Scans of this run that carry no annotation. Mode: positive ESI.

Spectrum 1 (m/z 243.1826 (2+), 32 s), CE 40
62.0608 : 129,
81.0704 : 174,
84.0813 : 89,
102.0916 : 999,
123.1168 : 290,
193.1382 : 115,
202.1069 : 60,
243.1823 : 557,
302.1953 : 286,
424.3040 : 46

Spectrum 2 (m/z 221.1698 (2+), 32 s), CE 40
58.0660 : 968,
62.0609 : 215,
81.0704 : 360,
84.0813 : 164,
102.0916 : 999,
123.1168 : 655,
171.1250 : 137,
221.1693 : 759,
258.1694 : 666,
302.1953 : 138

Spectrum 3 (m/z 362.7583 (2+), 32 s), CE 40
58.0660 : 355,
81.0704 : 177,
84.0813 : 176,
102.0916 : 584,
123.1168 : 206,
140.1431 : 100,
145.0493 : 88,
202.1070 : 189,
362.7581 : 999,
541.3475 : 68

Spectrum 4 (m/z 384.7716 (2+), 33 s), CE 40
62.0609 : 47,
81.0704 : 144,
84.0813 : 178,
102.0916 : 999,
123.1168 : 171,
128.1069 : 52,
145.0493 : 63,
202.1069 : 146,
384.7711 : 879,
585.3735 : 70

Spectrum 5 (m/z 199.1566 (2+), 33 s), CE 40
58.0660 : 999,
67.0549 : 42,
74.0971 : 309,
81.0704 : 214,
84.0813 : 39,
100.0759 : 47,
123.1169 : 359,
139.1231 : 52,
199.1579 : 252,
258.1695 : 409

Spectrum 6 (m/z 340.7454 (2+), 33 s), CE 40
58.0660 : 888,
81.0704 : 199,
84.0814 : 125,
89.0600 : 69,
90.9772 : 80,
123.1170 : 221,
140.1437 : 106,
145.0495 : 125,
202.1066 : 215,
340.7450 : 999

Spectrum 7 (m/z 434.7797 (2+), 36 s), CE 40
81.0705 : 230,
84.0814 : 281,
102.0917 : 704,
123.1169 : 271,
145.0493 : 234,
202.1070 : 528,
284.1847 : 76,
334.7268 : 228,
434.7790 : 999,
585.3775 : 46

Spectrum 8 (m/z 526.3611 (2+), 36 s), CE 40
81.0704 : 170,
84.0814 : 340,
102.0917 : 999,
123.1169 : 206,
128.1070 : 68,
145.0493 : 113,
184.1690 : 66,
202.1070 : 265,
526.3600 : 833,
868.5463 : 61

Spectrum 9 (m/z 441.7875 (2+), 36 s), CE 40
81.0705 : 213,
84.0813 : 289,
102.0917 : 577,
123.1169 : 255,
145.0493 : 112,
159.0650 : 116,
202.1070 : 265,
216.1227 : 252,
334.7268 : 245,
441.7865 : 999

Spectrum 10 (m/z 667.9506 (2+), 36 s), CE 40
102.0917 : 566,
123.1169 : 117,
128.1071 : 39,
145.0494 : 71,
184.1693 : 59,
202.1070 : 176,
285.1805 : 48,
517.3544 : 65,
667.9500 : 999,
1151.7257 : 39

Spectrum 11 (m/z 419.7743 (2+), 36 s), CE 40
81.0705 : 239,
84.0814 : 264,
99.0445 : 103,
123.1169 : 281,
140.1432 : 122,
145.0493 : 119,
202.1070 : 302,
216.1228 : 263,
312.7139 : 309,
419.7737 : 999

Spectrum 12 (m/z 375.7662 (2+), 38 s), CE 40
81.0704 : 143,
84.0814 : 255,
102.0917 : 469,
123.1169 : 168,
145.0494 : 120,
184.1326 : 60,
202.1070 : 301,
334.7268 : 999,
335.2285 : 212,
375.7663 : 156

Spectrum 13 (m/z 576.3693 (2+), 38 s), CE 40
81.0705 : 272,
84.0814 : 545,
102.0917 : 736,
123.1169 : 312,
145.0494 : 332,
202.1072 : 672,
284.1858 : 80,
285.1811 : 93,
476.3154 : 92,
576.3686 : 999

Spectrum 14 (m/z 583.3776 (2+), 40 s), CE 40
81.0705 : 300,
84.0814 : 591,
99.0445 : 155,
102.0917 : 744,
123.1169 : 349,
145.0494 : 182,
159.0650 : 165,
202.1071 : 371,
216.1228 : 308,
583.3762 : 999

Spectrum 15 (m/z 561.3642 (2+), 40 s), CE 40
81.0705 : 255,
84.0814 : 556,
99.0446 : 124,
123.1169 : 357,
140.1432 : 164,
145.0495 : 186,
159.0652 : 121,
202.1069 : 364,
216.1227 : 229,
561.3634 : 999

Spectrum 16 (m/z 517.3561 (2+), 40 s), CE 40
81.0705 : 148,
84.0813 : 440,
102.0917 : 609,
123.1170 : 203,
145.0495 : 142,
202.1071 : 347,
375.7655 : 120,
476.3156 : 999,
476.8176 : 261,
517.3549 : 384

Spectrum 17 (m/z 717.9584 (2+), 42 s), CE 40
99.0444 : 39,
102.0917 : 256,
123.1168 : 144,
145.0494 : 170,
202.1070 : 357,
284.1843 : 61,
285.1797 : 90,
485.2868 : 39,
617.9031 : 49,
717.9584 : 999

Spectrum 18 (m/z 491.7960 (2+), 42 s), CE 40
81.0705 : 279,
84.0814 : 329,
102.0917 : 162,
123.1170 : 336,
145.0493 : 241,
202.1071 : 558,
216.1228 : 293,
384.7341 : 233,
391.7435 : 274,
491.7945 : 999

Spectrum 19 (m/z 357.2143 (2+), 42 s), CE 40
81.0705 : 519,
84.0812 : 394,
99.0447 : 433,
115.0393 : 381,
123.1169 : 441,
159.0651 : 509,
202.1069 : 510,
216.1227 : 741,
250.1535 : 999,
357.2122 : 811

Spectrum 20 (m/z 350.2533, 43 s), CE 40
60.4006 : 856,
87.5585 : 826,
90.5134 : 987,
118.5072 : 834,
131.8214 : 897,
146.2682 : 999,
178.6995 : 853

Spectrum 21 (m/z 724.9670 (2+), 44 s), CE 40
102.0917 : 360,
115.0393 : 41,
123.1170 : 130,
145.0495 : 84,
159.0649 : 71,
202.1070 : 168,
216.1228 : 139,
285.1805 : 62,
617.9052 : 44,
724.9661 : 999

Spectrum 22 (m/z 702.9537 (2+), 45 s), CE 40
123.1171 : 225,
140.1434 : 104,
145.0497 : 139,
159.0653 : 76,
202.1071 : 297,
216.1220 : 143,
298.2006 : 84,
636.9327 : 70,
702.9533 : 999,
1107.6923 : 64

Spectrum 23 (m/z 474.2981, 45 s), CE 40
88.1126 : 999

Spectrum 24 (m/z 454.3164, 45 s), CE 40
58.0660 : 258,
62.0604 : 251,
84.0814 : 412,
88.1126 : 685,
102.1283 : 405,
169.0854 : 329,
197.0807 : 297,
220.9824 : 248,
354.2260 : 311,
454.3159 : 999

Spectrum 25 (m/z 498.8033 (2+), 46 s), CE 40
81.0705 : 423,
84.0814 : 567,
99.0445 : 300,
115.0392 : 226,
123.1169 : 488,
159.0651 : 393,
202.1071 : 498,
216.1227 : 785,
391.7432 : 482,
498.8028 : 999

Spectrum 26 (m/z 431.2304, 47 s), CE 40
58.0661 : 444,
81.0707 : 626,
84.0815 : 692,
88.1126 : 620,
99.8952 : 347,
102.0918 : 931,
123.1170 : 395,
145.0494 : 676,
202.1081 : 999,
304.8020 : 398

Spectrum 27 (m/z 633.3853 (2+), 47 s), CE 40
99.0445 : 131,
102.0917 : 124,
123.1170 : 264,
145.0494 : 220,
159.0651 : 111,
202.1072 : 454,
216.1228 : 219,
285.1805 : 87,
533.3317 : 89,
633.3854 : 999

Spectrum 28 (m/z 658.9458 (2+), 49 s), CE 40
102.0919 : 275,
123.1171 : 269,
145.0501 : 161,
153.4379 : 186,
170.5244 : 157,
202.1075 : 425,
285.1818 : 199,
617.9067 : 999,
618.4079 : 385,
658.9394 : 734

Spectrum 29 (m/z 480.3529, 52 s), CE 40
57.0710 : 723,
60.0814 : 999,
84.0818 : 641,
88.1129 : 807,
89.0596 : 646,
102.1280 : 811,
244.9896 : 754,
380.1551 : 866,
407.8854 : 663

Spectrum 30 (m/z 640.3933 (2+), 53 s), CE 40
99.0444 : 166,
102.0917 : 129,
115.0392 : 104,
123.1169 : 243,
145.0493 : 136,
159.0650 : 212,
202.1071 : 297,
216.1227 : 452,
533.3314 : 180,
640.3923 : 999

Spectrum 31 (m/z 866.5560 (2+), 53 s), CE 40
123.1170 : 301,
145.0494 : 271,
159.0649 : 145,
166.1586 : 124,
184.1696 : 198,
202.1072 : 490,
216.1227 : 333,
284.1850 : 98,
285.1809 : 253,
866.5488 : 999

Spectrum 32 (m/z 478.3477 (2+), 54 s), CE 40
73.0290 : 425,
84.0813 : 367,
85.1016 : 577,
88.1124 : 979,
89.0602 : 999,
133.0857 : 742,
137.2453 : 320,
172.2826 : 327,
177.1120 : 430,
707.4249 : 374

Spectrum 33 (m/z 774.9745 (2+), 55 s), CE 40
123.1170 : 173,
145.0490 : 142,
159.0647 : 63,
202.1074 : 358,
216.1231 : 150,
284.1835 : 62,
285.1800 : 86,
485.2847 : 64,
667.9146 : 56,
774.9735 : 999

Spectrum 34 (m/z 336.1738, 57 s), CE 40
57.0708 : 379,
68.8129 : 999,
78.2322 : 315,
81.0701 : 390,
84.1745 : 340,
96.2239 : 331,
96.5884 : 334,
111.1621 : 297,
122.0546 : 633,
219.6781 : 348

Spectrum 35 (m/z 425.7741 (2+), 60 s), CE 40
81.0704 : 195,
84.0814 : 278,
123.1168 : 247,
143.0940 : 75,
145.0495 : 142,
184.1329 : 148,
202.1072 : 287,
284.6828 : 132,
384.7347 : 140,
425.7737 : 999

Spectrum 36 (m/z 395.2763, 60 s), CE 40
81.0705 : 31,
123.1173 : 35,
202.1080 : 35,
221.0282 : 30,
308.1778 : 31,
395.2755 : 999

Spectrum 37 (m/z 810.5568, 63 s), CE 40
68.8858 : 891,
89.0602 : 437,
93.0708 : 277,
104.1077 : 451,
119.9147 : 323,
119.9357 : 310,
126.1052 : 275,
184.0737 : 999,
612.7795 : 336,
619.8929 : 341

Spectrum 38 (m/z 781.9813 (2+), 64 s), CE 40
115.0392 : 75,
123.1170 : 188,
145.0493 : 124,
159.0650 : 176,
202.1072 : 255,
216.1227 : 314,
285.1802 : 84,
674.9232 : 117,
781.9803 : 999,
1265.7729 : 78

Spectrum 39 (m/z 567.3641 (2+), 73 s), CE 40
81.0705 : 313,
84.0813 : 472,
102.0918 : 83,
123.1169 : 313,
145.0494 : 330,
202.1071 : 629,
285.1814 : 91,
526.3217 : 232,
526.8257 : 72,
567.3630 : 999

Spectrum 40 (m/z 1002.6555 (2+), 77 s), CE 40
184.0731 : 999,
262.9562 : 152,
478.3304 : 174,
496.3388 : 310,
510.3547 : 120,
755.4942 : 183,
1002.6566 : 420,
1406.8662 : 233,
1902.2047 : 497,
1903.1608 : 246

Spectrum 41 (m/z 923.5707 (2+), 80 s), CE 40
145.0487 : 369,
159.0646 : 558,
202.1078 : 999,
216.1233 : 719,
284.1851 : 231,
285.1805 : 327,
298.2024 : 190,
817.0125 : 301,
923.5654 : 717,
1564.7139 : 211

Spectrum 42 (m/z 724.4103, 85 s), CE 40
88.1126 : 999

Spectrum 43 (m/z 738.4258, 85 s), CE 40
60.0817 : 71,
85.1018 : 80,
102.1281 : 999

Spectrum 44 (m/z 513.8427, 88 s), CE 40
72.1050 : 517,
88.1125 : 999,
102.1279 : 606,
183.9585 : 472,
196.1247 : 510

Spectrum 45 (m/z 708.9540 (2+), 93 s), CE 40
123.1168 : 178,
145.0494 : 213,
166.1588 : 52,
202.1071 : 392,
284.1853 : 75,
285.1816 : 72,
485.2870 : 43,
667.9147 : 162,
668.4128 : 70,
708.9532 : 999

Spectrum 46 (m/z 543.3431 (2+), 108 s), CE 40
86.0970 : 166,
96.5872 : 47,
104.1073 : 999,
184.0740 : 46,
198.9679 : 115,
513.8057 : 75,
543.3441 : 472,
810.2047 : 61,
837.3151 : 43,
982.5739 : 82

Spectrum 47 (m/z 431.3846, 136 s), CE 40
52.2228 : 823,
88.1127 : 999,
91.7695 : 935,
115.5901 : 934,
165.3374 : 893,
327.7930 : 922

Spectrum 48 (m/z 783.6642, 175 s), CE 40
59.0612 : 999,
184.0728 : 24

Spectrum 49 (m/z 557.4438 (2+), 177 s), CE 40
95.0859 : 59,
112.0284 : 220,
131.0017 : 113,
149.0117 : 166,
223.0488 : 93,
323.2232 : 133,
341.2350 : 253,
359.2449 : 69,
378.2883 : 999,
378.7901 : 224

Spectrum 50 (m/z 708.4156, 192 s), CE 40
88.1126 : 999

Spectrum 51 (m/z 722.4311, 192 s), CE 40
60.0816 : 71,
85.1017 : 39,
102.1280 : 999

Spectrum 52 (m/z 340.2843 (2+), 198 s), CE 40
57.0707 : 71,
58.0660 : 680,
81.0705 : 243,
84.0813 : 102,
102.0917 : 185,
123.1168 : 299,
140.1432 : 77,
258.1694 : 271,
283.2623 : 356,
340.2841 : 999

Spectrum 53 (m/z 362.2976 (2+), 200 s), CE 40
62.0609 : 120,
81.0705 : 243,
84.0813 : 162,
102.0917 : 999,
123.1169 : 313,
283.2625 : 343,
302.1959 : 145,
340.3203 : 246,
362.2969 : 995,
540.4247 : 82

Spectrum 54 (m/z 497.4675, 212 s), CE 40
88.1126 : 999

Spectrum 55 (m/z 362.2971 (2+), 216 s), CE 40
58.0659 : 183,
81.0705 : 214,
91.0546 : 201,
102.0916 : 361,
123.1168 : 255,
202.1069 : 265,
283.2623 : 511,
312.2519 : 440,
340.3212 : 272,
362.2970 : 999

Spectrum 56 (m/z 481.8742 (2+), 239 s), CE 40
81.0705 : 245,
84.0813 : 259,
102.0916 : 268,
123.1170 : 274,
140.1429 : 136,
145.0493 : 142,
202.1070 : 258,
283.2622 : 279,
340.3202 : 283,
481.8724 : 999

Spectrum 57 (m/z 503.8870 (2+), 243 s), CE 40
81.0705 : 227,
84.0813 : 240,
102.0917 : 999,
123.1169 : 219,
202.1070 : 142,
283.2625 : 267,
340.3199 : 273,
503.8855 : 973,
585.3746 : 98,
823.6031 : 89

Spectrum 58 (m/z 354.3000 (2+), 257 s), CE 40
58.0660 : 683,
81.0704 : 224,
84.0814 : 110,
102.0916 : 176,
103.0756 : 320,
123.1167 : 313,
258.1689 : 246,
311.2936 : 286,
354.2993 : 999,
368.3511 : 167

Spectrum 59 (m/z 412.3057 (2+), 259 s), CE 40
81.0704 : 306,
84.0813 : 181,
99.0445 : 141,
102.0916 : 302,
123.1167 : 335,
145.0491 : 283,
202.1069 : 500,
283.2631 : 340,
340.3195 : 283,
412.3046 : 999

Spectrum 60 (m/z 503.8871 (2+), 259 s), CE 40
81.0705 : 177,
84.0813 : 227,
102.0917 : 245,
123.1169 : 196,
145.0492 : 100,
184.1694 : 85,
202.1070 : 211,
283.2624 : 230,
340.3201 : 224,
503.8853 : 999

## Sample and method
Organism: Mus musculus
Instrument: Thermo Q Exactive Plus Orbitrap
Sample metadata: material: heart; time: 3 days post-surgery; genotype: Fgf21 floxed control (wild type); method: positive ion mode, reversed phase C18; treatment: sham surgery (control); sample source: Heart
Study: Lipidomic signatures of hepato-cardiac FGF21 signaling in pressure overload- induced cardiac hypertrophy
